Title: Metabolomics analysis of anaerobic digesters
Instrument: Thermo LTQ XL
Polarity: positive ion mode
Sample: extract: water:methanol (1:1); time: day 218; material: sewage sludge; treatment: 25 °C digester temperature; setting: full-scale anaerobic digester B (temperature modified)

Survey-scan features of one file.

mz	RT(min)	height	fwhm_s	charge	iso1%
95.060	9.25	9.0e3	7	-	-
140.001	9.27	2.8e5	11	-	-
117.113	9.27	9.2e4	34	-	-
398.002	9.27	1.1e4	25	-	-
165.109	9.28	5.3e4	6	-	-
104.992	9.28	3.1e4	12	-	-
499.373	9.28	1.0e4	17	-	-
179.035	9.30	2.3e4	12	-	-
391.283	9.30	1.4e4	5	-	-
104.106	9.30	1.3e4	24	-	-
222.152	9.30	9.8e3	43	-	-
60.349	9.30	8.9e3	90	-	-
60.044	9.31	3.4e5	7	-	-
182.081	9.31	6.1e4	11	-	-
86.096	9.31	2.9e4	13	-	-
286.120	9.31	2.5e4	28	-	-
177.142	9.31	1.3e4	5	-	-
254.157	9.31	1.2e4	29	-	-
277.104	9.31	1.0e4	7	-	-
155.154	9.31	1.0e4	7	-	-
200.018	9.31	8.9e3	23	-	-
164.107	9.33	2.4e4	4	-	-
164.116	9.33	9.9e3	6	-	-
217.004	9.33	7.8e3	12	-	-
288.117	9.34	1.5e4	17	-	-
114.091	9.34	1.4e4	25	-	-
290.171	9.34	1.1e4	8	-	-
141.005	9.34	9.6e3	8	-	-
354.941	9.36	1.7e4	35	-	-
223.107	9.36	1.4e4	14	-	-
379.136	9.37	1.3e4	9	-	-
363.162	9.37	8.1e3	8	-	-
64.015	9.39	4.1e5	7	-	-
60.044	9.39	3.6e5	5	-	-
136.940	9.39	3.1e5	20	-	-
170.128	9.39	1.3e5	24	-	-
165.109	9.39	7.4e4	8	1	11
218.033	9.39	4.3e4	46	-	-
237.978	9.39	1.0e4	38	-	-
196.952	9.40	1.2e5	49	-	-
192.141	9.40	7.9e4	63	-	-
201.026	9.40	3.7e4	35	-	-
179.048	9.40	3.3e4	16	-	-
330.042	9.40	1.7e4	21	-	-
398.002	9.40	1.4e4	34	-	-
335.110	9.40	7.5e3	4	-	-
150.058	9.42	6.4e4	13	-	-
98.975	9.42	1.5e4	13	-	-
237.090	9.42	1.1e4	17	-	-
423.162	9.42	9.7e3	4	-	-
348.052	9.43	1.4e4	20	-	-
171.132	9.43	1.2e4	21	-	-
348.053	9.45	1.6e4	10	-	-
304.063	9.45	1.4e4	23	-	-
204.016	9.46	1.6e4	32	-	-
334.073	9.46	1.0e4	17	-	-
480.280	9.46	9.7e3	30	-	-
284.085	9.46	8.8e3	10	-	-
213.934	9.46	8.3e3	7	-	-
269.099	9.46	7.6e3	13	-	-
165.109	9.48	1.0e5	4	-	-
158.996	9.49	9.8e4	26	-	-
523.302	9.49	2.9e4	48	-	-
288.117	9.49	1.7e4	19	-	-
74.096	9.51	1.3e5	50	-	-
158.012	9.51	3.7e4	28	-	-
287.036	9.51	3.5e4	15	-	-
256.973	9.51	3.0e4	50	-	-
189.123	9.51	2.8e4	14	-	-
164.115	9.51	2.4e4	8	-	-
286.102	9.51	1.6e4	7	-	-
309.098	9.51	1.5e4	15	-	-
198.950	9.51	1.1e4	8	-	-
241.085	9.51	8.6e3	6	-	-
138.938	9.52	3.2e4	40	-	-
278.955	9.52	2.6e4	34	-	-
136.940	9.53	3.3e5	9	-	-
286.106	9.53	2.9e4	13	-	-
112.895	9.53	2.4e4	37	-	-
218.943	9.53	1.5e4	38	-	-
243.287	9.53	9.3e3	22	-	-
182.031	9.53	8.3e3	16	-	-
60.044	9.55	4.1e5	13	-	-
123.091	9.55	2.2e5	26	-	-
219.134	9.55	6.7e4	18	-	-
260.044	9.55	2.4e4	43	-	-
315.031	9.55	9.0e3	13	-	-
567.328	9.56	2.4e4	30	-	-
96.921	9.56	1.5e4	11	-	-
382.028	9.56	1.1e4	32	-	-
77.071	9.56	1.0e4	16	-	-
120.966	9.58	1.6e5	55	-	-
165.109	9.58	9.1e4	9	1	9
164.106	9.58	4.5e4	8	-	-
326.066	9.58	4.0e4	13	-	-
241.049	9.58	1.4e4	33	-	-
223.074	9.58	1.3e4	26	-	-
268.095	9.58	1.1e4	10	-	-
269.101	9.58	9.5e3	17	-	-
286.107	9.59	2.8e4	19	-	-
256.964	9.59	1.4e4	21	-	-
286.127	9.59	1.0e4	24	-	-
430.302	9.59	9.8e3	7	-	-
146.094	9.59	8.6e3	4	-	-
64.016	9.59	7.9e3	6	-	-
145.108	9.61	5.8e4	7	-	-
86.096	9.61	1.1e4	13	-	-
219.017	9.62	9.6e4	51	-	-
203.139	9.62	9.3e4	13	1	18
325.073	9.62	5.8e4	23	-	-
180.978	9.62	4.6e4	66	-	-
384.082	9.62	2.5e4	34	-	-
240.999	9.62	2.4e4	19	-	-
435.250	9.62	1.9e4	33	-	-
290.170	9.62	1.1e4	23	-	-
234.917	9.62	8.5e3	10	-	-
254.157	9.62	7.9e3	13	-	-
136.940	9.64	3.2e5	21	-	-
204.141	9.64	2.1e4	64	-	-
364.284	9.64	1.9e4	8	-	-
309.098	9.64	1.9e4	13	-	-
316.985	9.64	1.9e4	33	-	-
467.188	9.64	9.3e3	13	-	-
207.159	9.64	8.9e3	33	-	-
117.113	9.65	2.3e4	4	-	-
212.086	9.65	2.3e4	30	-	-
326.067	9.67	4.7e4	7	-	-
146.093	9.67	1.5e4	15	-	-
338.967	9.67	1.1e4	53	-	-
150.094	9.67	8.1e3	14	-	-
194.659	9.67	7.5e3	6	-	-
104.992	9.68	3.9e4	36	-	-
286.128	9.68	1.9e4	4	-	-
274.176	9.68	1.8e4	13	-	-
325.072	9.70	5.9e4	5	-	-
81.987	9.70	5.2e4	47	-	-
346.051	9.70	9.5e3	16	-	-
96.922	9.70	7.8e3	4	-	-
118.086	9.71	3.2e5	5	-	-
165.109	9.71	1.3e5	15	-	-
479.277	9.71	2.2e4	15	-	-
407.969	9.71	8.6e3	4	-	-
101.071	9.73	6.5e4	28	-	-
214.083	9.73	9.1e3	34	-	-
365.157	9.74	1.0e4	7	-	-
316.063	9.76	2.8e4	14	-	-
310.092	9.76	1.5e4	24	-	-
105.042	9.76	1.5e4	48	-	-
183.047	9.76	1.2e4	27	-	-
304.186	9.76	1.1e4	16	-	-
64.015	9.77	4.1e5	4	-	-
178.125	9.77	3.8e4	51	-	-
299.036	9.77	1.5e4	12	-	-
307.042	9.77	1.1e4	14	-	-
153.090	9.77	1.1e4	10	-	-
326.067	9.79	4.7e4	13	-	-
164.117	9.79	1.0e4	5	-	-
332.058	9.80	2.9e5	15	1	8
88.075	9.80	1.0e5	57	-	-
260.160	9.80	3.2e4	16	-	-
463.302	9.80	1.4e4	24	-	-
306.263	9.80	1.1e4	34	-	-
164.106	9.82	4.7e4	11	-	-
286.106	9.82	3.5e4	16	-	-
370.014	9.82	3.4e4	13	-	-
286.122	9.82	2.9e4	16	-	-
524.305	9.82	1.3e4	20	-	-
98.975	9.82	9.4e3	15	-	-
220.021	9.82	7.7e3	8	-	-
322.073	9.83	7.4e4	15	-	-
349.084	9.83	4.2e4	14	-	-
343.003	9.83	2.3e4	18	-	-
243.287	9.83	1.1e4	7	-	-
327.029	9.83	1.1e4	13	-	-
305.047	9.85	1.1e5	15	-	-
156.042	9.85	2.0e4	8	-	-
112.896	9.85	1.6e4	6	-	-
354.040	9.85	1.5e4	13	-	-
182.031	9.85	8.5e3	14	-	-
77.071	9.85	8.2e3	13	-	-
286.254	9.85	8.1e3	29	-	-
199.101	9.85	8.0e3	14	-	-
205.118	9.86	1.3e4	12	-	-
262.981	9.86	1.1e4	16	-	-
114.892	9.86	8.2e3	65	-	-
72.080	9.88	1.7e4	23	-	-
419.276	9.88	1.5e4	14	-	-
308.095	9.89	2.9e5	35	1	9
288.117	9.89	2.6e4	22	-	-
593.202	9.89	1.4e4	13	-	-
406.203	9.89	8.0e3	18	-	-
325.073	9.91	5.5e4	4	-	-
224.070	9.91	3.9e4	12	-	-
246.144	9.91	2.0e4	8	-	-
79.991	9.91	9.3e3	7	-	-
247.057	9.92	4.2e4	7	-	-
81.988	9.92	4.0e4	4	-	-
609.176	9.92	2.3e4	13	-	-
104.107	9.92	1.8e4	6	-	-
306.050	9.92	8.8e3	12	-	-
60.044	9.94	3.9e5	19	-	-
144.101	9.94	2.7e5	4	1	3
263.178	9.94	1.0e5	4	-	-
281.189	9.94	8.8e4	4	-	-
202.155	9.94	7.0e4	4	-	-
286.097	9.94	1.4e4	22	-	-
165.109	9.95	2.0e5	5	1	5
449.216	9.95	3.4e4	4	-	-
414.321	9.97	2.6e4	19	-	-
330.151	9.97	1.9e4	4	-	-
285.974	9.98	8.3e3	16	-	-
303.058	10.00	1.1e5	6	-	-
303.049	10.00	6.0e4	7	-	-
361.121	10.00	1.7e4	17	-	-
268.083	10.00	7.6e3	6	-	-
643.085	10.01	2.1e4	19	-	-
320.109	10.01	2.1e4	12	-	-
362.104	10.01	1.7e4	19	-	-
622.154	10.03	4.3e5	11	1	14
605.127	10.03	3.2e5	10	1	15
324.085	10.03	1.5e4	9	-	-
321.090	10.04	4.2e4	11	-	-
630.667	10.04	2.6e4	6	-	-
756.155	10.04	1.1e4	4	-	-
303.074	10.06	2.3e5	10	1	7
303.059	10.06	2.2e5	4	1	27
303.084	10.06	6.0e4	13	-	-
286.107	10.06	4.7e4	28	-	-
307.059	10.06	3.3e4	7	-	-
279.159	10.06	2.3e4	15	-	-
289.113	10.06	2.1e4	9	-	-
82.096	10.06	1.3e4	7	-	-
150.094	10.06	1.1e4	11	-	-
303.051	10.07	5.8e4	13	-	-
268.097	10.07	5.0e4	9	-	-
320.116	10.07	1.7e4	8	-	-
320.260	10.07	1.6e4	12	-	-
242.087	10.07	1.6e4	11	-	-
270.093	10.07	1.1e4	4	-	-
81.044	10.07	9.6e3	14	-	-
268.103	10.08	7.0e4	29	-	-
304.063	10.08	5.5e4	6	-	-
303.053	10.08	5.1e4	12	-	-
458.347	10.08	3.5e4	17	-	-
502.372	10.08	2.5e4	26	-	-
320.107	10.08	2.2e4	17	-	-
302.991	10.08	1.9e4	14	-	-
572.159	10.08	9.5e3	19	-	-
571.166	10.08	9.4e3	10	-	-
303.095	10.10	3.0e4	16	-	-
303.144	10.10	1.9e4	5	-	-
546.399	10.10	1.7e4	32	-	-
306.074	10.10	1.1e4	14	-	-
303.060	10.11	1.4e5	12	-	-
320.086	10.11	5.7e4	7	-	-
274.274	10.11	1.9e4	4	-	-
303.080	10.13	5.3e4	15	-	-
370.295	10.13	2.2e4	20	-	-
302.993	10.13	2.1e4	12	-	-
320.176	10.13	1.1e4	4	-	-
320.012	10.13	8.8e3	7	-	-
570.162	10.14	2.9e4	16	-	-
286.100	10.14	1.7e4	14	-	-
401.036	10.14	1.5e4	27	-	-
378.321	10.14	1.1e4	10	-	-
303.143	10.16	1.8e4	19	-	-
189.123	10.17	4.2e4	16	-	-
303.039	10.17	1.4e4	4	-	-
165.109	10.19	2.4e5	7	1	7
330.151	10.19	1.9e4	18	-	-
229.154	10.19	1.8e4	15	-	-
459.350	10.19	9.7e3	7	-	-
627.109	10.19	9.1e3	9	-	-
303.042	10.20	2.0e4	13	-	-
306.264	10.20	1.3e4	10	-	-
164.101	10.20	1.2e4	7	-	-
197.059	10.22	2.6e4	21	-	-
222.112	10.22	1.6e4	15	-	-
79.989	10.23	4.2e5	10	-	-
166.106	10.23	1.5e5	18	-	-
164.106	10.23	5.9e4	10	-	-
342.027	10.23	3.1e4	23	-	-
343.022	10.23	1.9e4	23	-	-
164.140	10.23	1.3e4	11	-	-
269.100	10.23	1.3e4	30	-	-
118.088	10.23	1.2e4	10	-	-
164.096	10.23	8.3e3	10	-	-
343.019	10.25	2.6e4	14	-	-
286.125	10.25	2.2e4	9	-	-
246.145	10.25	1.3e4	19	-	-
194.658	10.25	9.7e3	32	-	-
570.163	10.26	3.3e4	22	-	-
164.079	10.26	1.6e4	11	-	-
286.183	10.26	1.0e4	10	-	-
341.023	10.28	3.6e5	29	-	-
164.113	10.28	7.2e4	13	-	-
286.120	10.28	4.8e4	23	-	-
286.107	10.28	4.8e4	14	-	-
158.996	10.28	4.1e4	14	-	-
326.065	10.28	3.6e4	12	-	-
164.116	10.28	2.9e4	16	-	-
212.087	10.28	2.6e4	15	-	-
288.118	10.28	2.6e4	20	-	-
382.041	10.28	2.3e4	8	-	-
286.129	10.28	1.6e4	7	-	-
286.095	10.28	1.5e4	12	-	-
207.159	10.28	1.4e4	11	-	-
164.098	10.28	1.4e4	12	-	-
286.044	10.28	8.6e3	16	-	-
346.163	10.29	6.0e4	12	-	-
178.125	10.29	3.0e4	16	-	-
179.004	10.29	2.5e4	12	-	-
165.109	10.31	2.8e5	7	1	5
123.091	10.31	1.4e5	20	1	8
277.052	10.31	4.1e4	9	-	-
378.979	10.31	2.0e4	12	-	-
158.012	10.31	1.6e4	21	-	-
64.015	10.32	3.0e5	10	-	-
449.216	10.32	1.0e5	9	1	16
263.178	10.32	5.8e4	9	-	-
181.028	10.32	5.4e4	14	-	-
281.189	10.32	5.2e4	10	-	-
219.017	10.32	4.7e4	14	-	-
146.093	10.32	2.9e4	12	-	-
286.099	10.32	2.3e4	11	-	-
226.122	10.32	1.8e4	14	-	-
523.302	10.32	1.5e4	20	-	-
202.155	10.32	1.3e4	9	-	-
140.001	10.34	8.0e4	11	-	-
246.206	10.34	3.4e4	17	-	-
138.938	10.34	1.1e4	12	-	-
101.071	10.35	4.3e4	7	-	-
286.108	10.35	4.0e4	6	-	-
479.277	10.35	1.6e4	14	-	-
435.250	10.35	1.0e4	17	-	-
345.170	10.36	9.0e4	14	1	9
136.940	10.36	6.0e4	12	-	-
164.114	10.36	5.5e4	12	1	20
303.061	10.36	4.0e4	6	-	-
81.988	10.36	3.2e4	11	-	-
218.033	10.36	3.0e4	16	-	-
364.091	10.36	2.6e4	11	-	-
164.120	10.36	1.7e4	13	-	-
199.039	10.36	1.6e4	15	-	-
553.207	10.36	1.2e4	10	-	-
176.139	10.38	2.4e5	10	1	6
116.070	10.38	5.6e4	8	-	-
196.952	10.38	2.4e4	9	-	-
60.044	10.39	3.8e5	9	-	-
104.992	10.39	1.7e5	4	-	-
192.141	10.39	6.3e4	16	-	-
268.098	10.39	3.7e4	6	1	22
609.176	10.39	3.6e4	5	-	-
289.114	10.39	1.9e4	12	-	-
297.159	10.39	1.6e4	5	-	-
458.635	10.39	1.5e4	6	-	-
77.071	10.39	1.4e4	13	-	-
120.966	10.41	3.1e5	3	-	-
363.005	10.41	6.0e4	5	-	-
278.954	10.41	1.3e4	4	-	-
567.328	10.41	1.3e4	11	-	-
105.042	10.42	1.1e5	4	-	-
170.128	10.42	2.9e4	16	-	-
463.302	10.42	2.9e4	27	-	-
204.141	10.42	1.6e4	23	-	-
104.107	10.42	1.5e4	21	-	-
218.943	10.42	1.5e4	8	-	-
551.354	10.42	1.3e4	5	-	-
114.091	10.42	1.1e4	64	-	-
180.978	10.44	7.3e4	9	-	-
222.005	10.44	2.6e4	11	-	-
366.055	10.44	2.2e4	4	-	-
450.650	10.44	1.9e4	9	-	-
268.081	10.44	1.2e4	13	-	-
140.068	10.45	2.8e5	4	-	-
593.201	10.45	1.4e5	4	1	12
326.067	10.45	4.5e4	16	-	-
156.042	10.45	3.3e4	8	-	-
384.987	10.45	1.2e4	4	-	-
96.921	10.45	9.6e3	6	-	-
277.062	10.47	1.1e5	6	1	10
568.176	10.47	3.7e4	7	-	-
419.276	10.47	3.1e4	8	-	-
116.070	10.47	2.0e4	4	-	-
347.032	10.48	1.5e5	10	1	9
299.044	10.48	8.7e4	8	-	-
369.014	10.48	6.1e4	12	-	-
268.096	10.48	4.0e4	10	-	-
180.987	10.48	1.9e4	7	-	-
122.965	10.48	1.2e4	5	-	-
239.100	10.50	7.7e4	8	-	-
261.094	10.51	3.3e4	17	-	-
283.075	10.51	2.5e4	6	-	-
477.204	10.53	3.0e4	10	-	-
451.018	10.53	2.7e4	10	-	-
64.008	10.53	2.3e4	7	-	-
530.083	10.53	2.2e4	4	-	-
64.022	10.53	2.0e4	7	-	-
62.981	10.53	1.8e4	9	-	-
203.972	10.53	1.3e4	10	-	-
